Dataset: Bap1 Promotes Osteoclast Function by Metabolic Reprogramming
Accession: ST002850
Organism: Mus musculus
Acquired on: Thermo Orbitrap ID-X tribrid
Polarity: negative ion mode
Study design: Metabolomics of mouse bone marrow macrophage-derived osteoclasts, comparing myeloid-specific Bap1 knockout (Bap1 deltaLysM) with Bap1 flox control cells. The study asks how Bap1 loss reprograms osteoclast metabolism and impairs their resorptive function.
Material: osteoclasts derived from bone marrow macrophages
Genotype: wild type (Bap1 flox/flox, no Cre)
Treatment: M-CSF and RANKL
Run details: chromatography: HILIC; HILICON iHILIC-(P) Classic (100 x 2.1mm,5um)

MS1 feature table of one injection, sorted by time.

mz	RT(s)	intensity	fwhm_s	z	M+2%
486.257	242	1.5e4	7	-	-
248.054	242	1.3e4	51	-	-
197.958	242	1.1e4	37	-	-
134.866	242	1.0e4	85	-	-
246.110	242	1.0e4	14	-	-
258.921	242	9.1e3	19	-	-
329.922	242	6.8e3	28	-	-
254.939	242	6.8e3	31	-	-
275.935	242	4.6e3	26	-	-
247.061	242	4.4e3	47	-	-
358.173	242	4.1e3	16	-	-
201.113	242	4.0e3	58	-	-
466.171	242	3.8e3	10	-	-
417.180	242	3.7e3	15	-	-
202.083	242	3.0e3	12	-	-
112.040	242	2.8e3	38	-	-
282.086	242	2.5e3	14	-	-
156.946	242	2.4e3	30	-	-
430.194	243	2.8e4	16	1	-
232.925	243	5.3e3	35	-	-
623.317	243	4.4e3	16	-	-
622.322	243	4.3e3	9	-	-
372.188	243	3.9e3	16	-	-
370.084	243	3.8e3	17	-	-
546.279	243	3.3e3	10	-	-
135.945	243	3.3e3	28	-	-
154.087	243	3.1e3	17	-	-
323.113	243	3.1e3	9	-	-
133.052	243	3.0e3	12	-	-
123.056	243	2.6e3	17	-	-
348.123	243	1.9e3	9	-	-
581.257	245	4.0e4	7	2	-
387.169	245	2.2e4	9	3	-
252.942	245	1.8e4	37	-	-
70.946	245	1.6e4	14	-	-
222.098	245	1.2e4	14	-	-
621.315	245	5.5e3	7	-	-
549.318	245	5.4e3	12	-	-
513.340	245	4.8e3	16	-	-
205.075	245	4.2e3	39	-	-
